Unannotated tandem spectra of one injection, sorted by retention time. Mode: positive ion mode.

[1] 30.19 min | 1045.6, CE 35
365.4	5
405.5	19
421.5	5
423.3	99
441.3	6
493.3	6
510.8	4
511.5	28
551.5	3
581.3	100
587.0	5
598.8	8
599.4	31
617.1	4
669.2	24
687.0	3
701.3	3
707.1	5
719.0	18
736.9	5
763.1	5
899.1	81

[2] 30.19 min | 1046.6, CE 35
405.3	14
406.4	4
423.4	73
424.4	15
441.4	6
511.3	28
512.5	5
581.4	89
582.4	22
587.2	7
598.8	10
599.5	19
669.3	26
670.0	5
707.0	8
718.2	4
719.0	20
736.7	9
763.1	6
779.1	5
899.1	100
900.2	21

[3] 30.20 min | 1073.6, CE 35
365.3	3
395.6	2
405.4	22
421.5	4
423.4	78
441.1	3
493.6	3
511.4	19
569.3	2
581.4	100
587.1	5
599.2	27
669.3	15
743.2	2
745.6	3
746.8	16
763.2	4
779.1	3
897.0	3
911.1	4
925.2	4
927.1	79

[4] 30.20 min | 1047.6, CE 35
405.4	16
406.5	5
423.4	74
424.5	20
441.4	6
511.3	28
512.4	9
581.4	73
582.4	31
587.1	6
599.3	26
600.4	13
617.3	5
669.3	17
670.4	11
687.0	4
707.0	10
718.8	32
720.1	6
763.1	7
899.1	100
900.2	47

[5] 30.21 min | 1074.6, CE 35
405.5	19
423.4	88
424.4	17
511.4	22
581.4	90
582.5	21
587.1	6
598.7	8
599.3	25
600.2	8
617.0	5
651.3	5
669.4	15
670.3	7
735.0	5
746.3	10
747.1	12
763.5	8
764.8	5
778.7	5
927.1	100
928.1	15

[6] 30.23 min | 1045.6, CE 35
365.4	3
405.4	18
421.4	3
423.4	76
441.1	6
493.4	5
511.4	27
551.4	3
581.4	100
586.8	2
587.4	3
598.6	4
599.3	34
617.2	2
651.0	2
669.3	21
707.1	6
718.8	15
763.0	5
779.2	5
899.1	97

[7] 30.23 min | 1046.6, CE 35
405.3	15
406.5	4
423.4	70
424.4	13
441.3	6
511.2	29
512.4	7
581.3	88
582.4	18
587.1	6
599.2	32
600.2	7
617.1	5
669.2	22
670.3	6
706.9	7
718.7	21
719.5	6
736.9	6
762.9	10
899.1	100
900.2	18

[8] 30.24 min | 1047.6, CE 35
405.3	16
406.4	6
423.3	69
424.5	22
441.1	6
511.3	28
512.4	8
581.3	75
582.4	31
587.2	6
599.3	31
600.3	8
669.3	18
670.4	8
687.1	6
707.2	7
718.8	28
719.8	8
736.8	7
763.0	9
899.1	100
900.1	44

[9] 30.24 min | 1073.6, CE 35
323.0	10
331.4	6
405.4	22
423.5	99
511.3	31
551.7	6
563.4	6
581.5	100
599.1	11
599.7	8
669.1	13
729.3	4
745.3	7
746.8	8
751.4	5
762.6	12
906.9	6
925.0	6
927.1	85
962.1	5
980.8	4
1030.7	6

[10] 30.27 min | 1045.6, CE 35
365.4	6
405.5	23
421.3	5
423.4	81
441.4	4
493.4	7
511.4	27
581.5	100
587.2	3
599.2	32
617.0	5
669.4	21
686.9	2
706.9	5
718.1	3
719.1	14
736.6	2
749.1	2
763.2	3
779.2	4
898.5	5
899.2	75

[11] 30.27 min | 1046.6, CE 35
365.4	4
405.4	25
423.3	90
424.3	19
441.1	4
493.5	9
511.3	37
512.4	7
581.4	99
582.4	26
587.2	8
599.2	39
600.3	6
669.3	24
670.4	6
707.0	10
718.8	21
736.9	8
762.8	4
898.4	5
899.2	100
900.3	24

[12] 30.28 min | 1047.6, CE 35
405.5	13
406.5	7
423.4	77
424.4	30
511.3	29
512.3	13
581.4	71
582.4	38
583.4	6
599.2	29
600.3	16
669.3	23
670.2	10
687.1	7
707.3	6
719.0	17
719.9	11
763.0	9
764.1	6
899.1	100
900.2	59
901.2	7

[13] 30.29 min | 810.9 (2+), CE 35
665.8	16
666.5	12
667.1	7
680.1	87
680.9	13
722.6	24
723.6	5
727.7	8
728.6	6
736.4	100
737.2	85
788.2	26
789.0	6
793.2	11
994.5	6
1065.6	12
1066.5	8
1164.6	27
1165.6	18
1166.6	7
1221.6	8
1222.7	8

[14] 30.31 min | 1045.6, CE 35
365.6	4
403.4	2
405.4	20
421.5	4
423.4	86
441.4	2
493.2	3
511.4	36
551.4	3
581.4	100
587.1	4
599.2	29
599.8	3
669.3	15
674.9	2
687.2	2
701.5	3
707.0	3
718.9	19
736.9	3
763.1	3
899.2	80

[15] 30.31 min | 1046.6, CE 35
365.3	4
405.4	15
423.3	71
424.4	14
441.2	9
511.3	31
512.4	5
581.3	100
582.3	20
587.1	10
598.7	6
599.3	32
600.2	5
669.2	27
707.1	6
718.9	23
720.1	5
736.9	6
763.0	7
898.6	13
899.2	97
900.2	21

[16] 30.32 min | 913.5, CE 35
305.2	12
313.1	6
405.3	12
423.4	89
441.3	86
457.3	5
458.8	9
501.2	7
533.4	7
581.5	15
599.4	100
605.3	46
616.8	58
617.5	11
635.0	14
737.0	6
742.3	5
763.1	22
766.5	7
767.3	4
781.0	50
781.7	7

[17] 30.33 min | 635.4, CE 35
189.3	5
217.2	6
221.1	3
282.6	4
331.4	5
365.5	10
393.3	5
423.4	11
441.3	59
480.0	4
492.6	6
523.5	7
581.0	9
581.7	5
586.9	4
599.2	100
601.3	10
602.2	16
607.3	4
615.3	7
616.4	39
617.2	40

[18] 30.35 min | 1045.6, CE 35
365.3	8
373.3	4
405.4	29
423.4	99
440.9	4
493.7	3
511.3	44
560.7	3
581.4	89
599.2	32
616.9	6
669.3	26
687.4	6
691.2	3
707.0	9
718.7	15
736.7	9
811.4	4
837.0	4
898.4	8
899.1	100
925.2	4

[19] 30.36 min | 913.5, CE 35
299.3	7
323.1	8
383.3	6
405.7	9
423.3	94
441.2	100
457.9	6
563.2	9
581.5	27
599.3	98
600.2	8
605.2	46
616.5	23
617.3	48
634.9	19
727.2	6
737.4	7
745.1	7
760.3	6
763.1	21
766.8	6
781.2	43

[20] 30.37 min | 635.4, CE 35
213.2	5
229.3	6
286.6	8
297.6	6
397.4	13
423.3	14
440.8	12
441.5	30
466.0	5
491.2	24
523.5	13
536.5	9
537.4	10
581.4	5
599.3	100
601.2	21
602.3	8
603.2	11
604.5	7
615.4	9
617.0	72
617.9	10

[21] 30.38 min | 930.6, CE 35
294.5	4
338.7	7
351.4	4
365.4	7
405.4	8
423.4	51
424.4	5
441.3	66
442.3	9
581.3	21
582.2	8
599.3	100
600.4	41
604.9	6
605.7	4
617.1	68
618.1	16
635.1	7
762.7	10
781.0	21
797.2	21
798.4	8

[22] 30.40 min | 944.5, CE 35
323.0	3
365.4	3
383.3	3
405.5	6
423.4	42
424.4	8
441.3	63
442.5	13
458.7	5
581.4	13
582.4	3
598.8	8
599.4	76
600.4	22
605.2	15
617.0	52
618.2	10
635.0	12
779.2	3
781.2	7
797.1	100
798.3	24

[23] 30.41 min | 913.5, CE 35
305.1	22
323.0	17
329.4	9
405.2	14
423.4	57
441.4	100
494.3	9
568.6	6
581.1	17
599.3	86
600.4	7
605.0	39
616.9	57
617.6	9
634.7	33
649.1	7
763.1	13
767.4	14
781.0	12
811.6	9
851.2	7
893.9	25

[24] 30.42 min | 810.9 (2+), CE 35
665.9	16
666.7	16
680.1	92
681.0	22
722.6	30
723.5	6
727.7	9
736.4	98
737.1	100
738.0	10
788.1	25
789.1	8
793.2	13
794.1	5
994.5	9
1065.6	13
1066.6	10
1164.6	27
1165.5	20
1166.7	7
1221.7	11
1222.7	11

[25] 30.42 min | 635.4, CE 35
189.5	10
221.4	9
239.3	10
268.7	8
277.3	15
348.5	11
362.3	14
374.1	15
409.1	31
415.2	9
423.4	26
441.4	50
474.4	14
491.4	13
501.6	15
555.5	9
599.2	59
601.1	15
604.7	13
615.4	14
616.3	58
617.1	100

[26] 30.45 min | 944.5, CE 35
365.3	4
405.5	9
423.4	33
424.5	10
441.3	50
442.5	10
458.4	2
459.2	3
581.4	19
582.4	6
599.3	83
600.3	21
605.2	14
617.1	48
618.0	11
634.9	12
763.1	4
767.4	2
781.1	6
796.6	3
797.2	100
798.2	29

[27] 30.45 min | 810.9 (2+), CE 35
308.3	5
666.0	29
667.1	11
680.1	100
681.1	17
722.7	26
727.7	8
736.4	79
737.0	58
737.6	27
788.0	15
788.7	16
793.2	17
994.5	12
1065.6	12
1066.5	7
1164.6	30
1165.6	18
1166.7	9
1221.6	12
1222.7	6
1223.7	6

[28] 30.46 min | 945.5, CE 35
405.4	8
406.5	3
423.4	34
424.4	15
441.3	47
442.3	21
581.4	13
582.4	5
599.3	70
600.3	30
605.1	12
606.2	7
617.1	52
618.2	19
635.0	11
636.0	3
763.3	5
781.0	8
782.1	3
797.1	100
798.2	52
799.4	5

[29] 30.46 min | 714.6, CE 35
516.5	2
534.4	18
552.1	3
573.5	11
574.5	5
696.4	100
697.4	3

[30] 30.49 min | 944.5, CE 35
322.9	2
405.3	8
406.4	2
423.4	43
424.4	6
441.3	59
442.3	15
458.9	3
581.4	19
582.5	4
599.3	99
600.3	21
605.1	17
606.1	3
617.0	53
618.1	10
635.0	11
763.3	2
778.9	2
781.0	9
797.2	100
798.3	25

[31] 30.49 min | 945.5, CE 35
405.5	7
423.4	38
424.4	12
441.3	47
442.3	22
458.9	4
581.4	13
582.4	6
599.3	75
600.3	31
605.1	14
606.1	5
616.5	10
617.1	33
618.1	22
635.1	7
636.0	4
763.2	4
781.2	9
797.2	100
798.2	53
799.3	9

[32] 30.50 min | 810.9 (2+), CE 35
665.9	9
666.5	8
679.9	29
680.6	29
681.4	5
722.6	13
723.5	3
727.7	4
728.6	3
736.6	100
737.6	24
788.2	18
789.1	5
793.1	5
994.5	6
1065.5	8
1066.5	3
1164.5	19
1165.6	12
1166.7	4
1221.6	8
1222.7	4

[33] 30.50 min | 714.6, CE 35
516.6	2
534.4	15
573.4	12
574.6	4
696.3	100
697.4	4

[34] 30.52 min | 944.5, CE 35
365.3	3
405.4	7
423.4	42
424.4	12
441.3	62
442.4	15
458.8	4
581.5	17
582.4	7
599.2	100
600.4	21
605.1	16
606.2	4
616.4	4
617.1	51
618.1	9
634.9	13
763.0	5
780.6	5
781.3	3
797.2	99
798.2	30

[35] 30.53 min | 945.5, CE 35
365.2	4
405.5	5
423.4	35
424.4	15
441.3	50
442.3	23
581.4	14
582.4	5
599.3	74
600.3	32
601.3	4
605.1	11
606.1	6
617.0	49
618.1	23
634.9	12
636.1	6
763.0	5
781.2	7
797.2	100
798.2	53
799.2	10

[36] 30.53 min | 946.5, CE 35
423.4	18
424.4	23
425.4	7
441.3	29
442.4	34
443.4	10
582.4	10
583.4	5
599.4	31
600.3	64
601.3	24
605.1	6
606.1	14
617.0	17
618.1	45
619.1	15
636.1	11
764.1	5
782.1	8
797.2	21
798.1	100
799.2	37

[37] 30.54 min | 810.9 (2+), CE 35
666.1	17
667.1	4
680.1	54
681.1	13
722.4	8
723.2	8
727.5	4
728.1	5
736.6	100
737.6	19
788.1	14
789.0	5
793.2	10
794.1	3
994.5	4
1065.6	8
1066.6	4
1164.6	20
1165.6	9
1166.6	3
1221.7	9
1222.7	5

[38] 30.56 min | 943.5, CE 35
323.0	2
365.4	3
383.4	2
405.4	7
423.4	46
441.3	57
458.9	4
581.5	20
599.3	86
604.9	12
617.0	37
635.0	14
763.1	3
781.2	5
797.2	100

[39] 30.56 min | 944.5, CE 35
405.5	5
423.4	47
424.4	9
441.3	58
442.4	10
458.9	4
551.3	2
581.5	16
582.4	3
599.3	81
600.4	23
605.1	14
616.2	5
617.1	47
618.1	12
635.0	12
763.1	3
778.8	3
781.1	6
796.6	5
797.2	100
798.2	27

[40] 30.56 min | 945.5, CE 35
405.4	7
423.4	39
424.4	11
441.3	53
442.4	19
458.8	3
581.3	14
582.4	7
599.3	73
600.3	33
601.3	6
605.2	14
606.2	4
616.6	9
617.2	41
618.1	15
635.1	12
762.9	4
781.0	11
797.2	100
798.2	51
799.2	8

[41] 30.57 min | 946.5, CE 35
423.4	22
424.4	25
425.4	5
441.3	28
442.3	34
443.4	7
581.4	6
582.4	11
583.5	5
599.4	29
600.3	59
601.3	20
605.1	4
606.2	12
617.3	20
618.2	40
619.2	11
636.1	11
782.1	9
797.4	30
798.2	100
799.2	39

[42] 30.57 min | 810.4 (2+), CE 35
308.3	3
439.2	3
666.1	16
666.9	4
680.1	66
681.1	12
722.4	8
723.0	7
727.8	6
736.6	100
737.5	14
788.2	15
792.9	4
793.6	8
994.6	3
1065.6	11
1066.6	4
1164.6	19
1165.6	9
1166.8	5
1221.7	12
1222.6	5

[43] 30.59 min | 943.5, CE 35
351.2	2
365.4	5
405.4	7
423.4	43
441.4	53
458.6	2
581.4	27
599.3	98
605.1	11
617.0	35
634.9	12
763.0	2
767.1	2
781.1	5
797.2	100

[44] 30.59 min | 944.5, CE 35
305.2	4
405.5	10
423.4	35
424.5	10
441.3	56
442.4	12
459.0	3
581.4	20
582.5	6
599.3	88
600.4	23
605.1	15
617.1	49
618.2	8
635.0	7
636.0	3
762.8	4
767.2	3
779.2	2
781.0	8
797.2	100
798.3	23

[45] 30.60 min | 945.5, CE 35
365.4	5
405.4	7
423.4	33
424.4	16
441.3	53
442.3	22
459.0	4
581.3	14
582.4	8
599.3	80
600.2	37
605.1	12
606.2	6
617.0	52
618.1	18
635.1	9
764.1	4
780.5	4
781.2	6
797.2	100
798.2	51
799.3	7

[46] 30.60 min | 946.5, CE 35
406.4	5
423.3	19
424.4	24
425.5	5
441.4	27
442.3	36
443.4	7
581.4	6
582.4	15
599.3	29
600.3	64
601.3	23
605.0	5
606.1	15
617.3	23
618.2	41
619.1	10
635.9	11
782.1	9
797.2	27
798.2	100
799.2	41

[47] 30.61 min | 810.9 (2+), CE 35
666.2	29
667.2	9
680.1	80
680.9	12
722.5	17
723.2	13
727.7	13
736.4	90
737.2	100
738.2	7
788.2	28
789.1	10
792.8	7
793.8	10
794.7	5
994.7	7
1065.6	14
1164.6	32
1165.6	18
1166.7	5
1221.7	13
1222.6	13

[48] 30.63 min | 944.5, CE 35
365.3	2
405.4	6
423.4	38
424.3	7
441.3	52
442.3	12
459.0	5
581.4	13
582.4	3
599.3	84
600.4	21
605.1	16
606.2	5
617.0	48
618.1	6
635.0	9
636.0	3
762.7	3
781.1	3
782.2	3
797.2	100
798.2	25

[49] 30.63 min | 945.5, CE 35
405.4	8
406.4	4
423.4	40
424.4	14
441.4	57
442.4	22
581.5	13
582.5	9
599.3	79
600.3	37
605.1	16
606.1	5
617.0	55
618.1	19
635.1	15
762.9	3
767.1	3
779.0	3
781.1	7
797.2	100
798.2	56
799.3	6

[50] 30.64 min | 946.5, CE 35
406.5	5
423.4	15
424.4	28
441.3	24
442.4	34
443.3	5
581.6	7
582.5	8
599.3	24
600.3	65
601.2	16
605.4	6
606.2	11
617.3	18
618.2	37
619.2	7
635.1	6
636.1	10
782.2	6
797.3	21
798.2	100
799.2	28

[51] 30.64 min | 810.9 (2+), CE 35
308.4	3
666.1	16
667.1	3
680.1	53
681.0	11
722.7	16
723.6	3
727.7	6
736.6	100
737.6	19
788.2	16
788.9	3
793.3	7
794.1	4
994.5	5
1065.5	7
1066.6	4
1164.6	18
1165.6	11
1166.6	4
1221.7	7
1222.6	5

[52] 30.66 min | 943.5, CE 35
351.3	2
365.3	4
405.4	9
423.4	50
441.3	58
458.9	3
581.4	25
598.7	8
599.4	93
605.1	7
616.3	4
617.0	45
634.9	10
781.1	7
797.1	100

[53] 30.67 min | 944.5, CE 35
365.3	3
405.5	7
423.4	39
424.5	10
441.3	52
442.4	12
458.7	5
581.4	15
582.4	7
598.7	5
599.3	75
600.3	17
605.1	15
606.2	4
616.5	9
617.1	38
618.0	11
635.0	9
767.2	4
781.2	5
797.2	100
798.4	27

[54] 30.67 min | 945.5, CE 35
405.5	7
406.5	4
423.4	32
424.5	14
441.3	50
442.4	19
458.9	5
581.4	14
582.4	6
599.3	79
600.3	36
601.4	3
605.1	16
606.1	5
617.0	47
618.1	18
635.0	10
780.4	4
781.2	6
797.2	100
798.2	45
799.2	6

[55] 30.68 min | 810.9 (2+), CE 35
308.3	5
665.8	17
666.7	18
680.1	100
681.0	14
722.6	21
723.7	5
727.6	6
728.4	5
736.5	94
737.1	94
788.1	21
789.1	6
793.6	11
994.5	9
1065.6	16
1066.7	7
1164.7	29
1165.6	13
1166.7	7
1221.5	12
1222.7	8

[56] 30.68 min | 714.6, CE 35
516.5	2
534.4	13
552.2	2
573.5	9
574.6	3
696.4	100
697.4	4

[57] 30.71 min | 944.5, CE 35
405.5	5
423.4	43
424.4	10
441.3	66
442.4	10
581.4	16
582.4	7
599.3	80
600.2	21
605.1	13
606.2	3
616.5	14
617.2	38
618.2	7
635.0	12
762.9	4
766.9	3
779.0	3
780.6	3
781.3	4
797.1	100
798.2	30

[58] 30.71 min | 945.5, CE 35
365.3	4
405.4	6
423.3	38
424.4	15
441.3	52
442.4	23
581.4	13
582.4	6
599.3	77
600.3	36
601.4	5
605.1	16
606.1	6
617.0	49
618.0	17
635.0	10
636.0	4
762.9	4
781.1	11
797.1	100
798.2	62
799.3	7

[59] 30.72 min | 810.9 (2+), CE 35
308.3	4
665.9	9
666.5	8
671.6	3
680.1	59
681.2	9
722.7	17
727.7	4
736.7	100
737.7	17
788.2	15
789.1	5
792.7	4
793.6	8
994.5	6
1065.5	10
1066.6	6
1164.5	21
1165.6	12
1166.7	4
1221.6	9
1222.7	5

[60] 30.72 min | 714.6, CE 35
516.6	4
534.4	18
573.5	12
574.6	4
696.3	100
697.4	4

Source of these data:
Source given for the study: Glycine max
Instrument: LTQ-FT (Thermo Fisher Scientific)
Sample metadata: tissue: green seed; cultivar: Koitozairai; organism: Glycine max
Project: Comparison of seed metabolites among soybean varieties
